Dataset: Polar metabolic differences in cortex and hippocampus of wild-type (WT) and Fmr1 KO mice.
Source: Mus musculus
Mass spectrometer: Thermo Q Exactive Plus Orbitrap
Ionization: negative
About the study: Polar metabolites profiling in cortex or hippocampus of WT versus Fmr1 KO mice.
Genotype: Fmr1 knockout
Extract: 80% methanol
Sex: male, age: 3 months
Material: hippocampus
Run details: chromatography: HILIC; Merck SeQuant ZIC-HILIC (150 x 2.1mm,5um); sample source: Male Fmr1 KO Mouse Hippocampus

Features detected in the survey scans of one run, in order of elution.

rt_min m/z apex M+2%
7.55 161.008 5.8e4 -
7.55 225.043 4.9e4 -
7.55 335.050 4.4e4 -
7.55 496.986 4.1e4 -
7.55 103.058 3.9e4 -
7.58 201.076 5.7e4 -
7.58 191.055 4.4e4 -
7.58 437.070 3.1e4 -
7.60 87.007 1.8e5 -
7.60 78.958 1.8e5 -
7.60 154.017 5.8e4 -
7.60 162.959 3.8e4 -
7.60 204.913 3.1e4 -
7.60 199.133 2.9e4 -
7.61 276.979 5.4e4 -
7.63 239.115 2.2e5 -
7.63 166.974 1.3e5 -
7.63 168.023 7.1e4 -
7.63 212.004 3.3e4 -
7.65 252.066 2.7e5 -
7.65 199.001 2.0e5 -
7.65 307.067 1.3e5 -
7.65 376.136 1.0e5 -
7.65 253.093 8.5e4 -
7.65 211.039 5.2e4 -
7.65 140.964 3.9e4 -
7.68 87.007 2.0e5 -
7.68 85.028 2.0e5 -
7.68 74.992 1.0e5 -
7.68 110.975 8.9e4 -
7.68 320.092 8.2e4 -
7.68 180.957 3.6e4 -
7.68 232.094 3.4e4 -
7.70 111.008 3.3e5 -
7.70 116.070 2.7e5 -
7.70 128.034 2.0e5 -
7.70 90.970 1.1e5 -
7.70 164.115 4.0e4 -
7.70 203.053 3.8e4 -
7.70 321.049 3.8e4 -
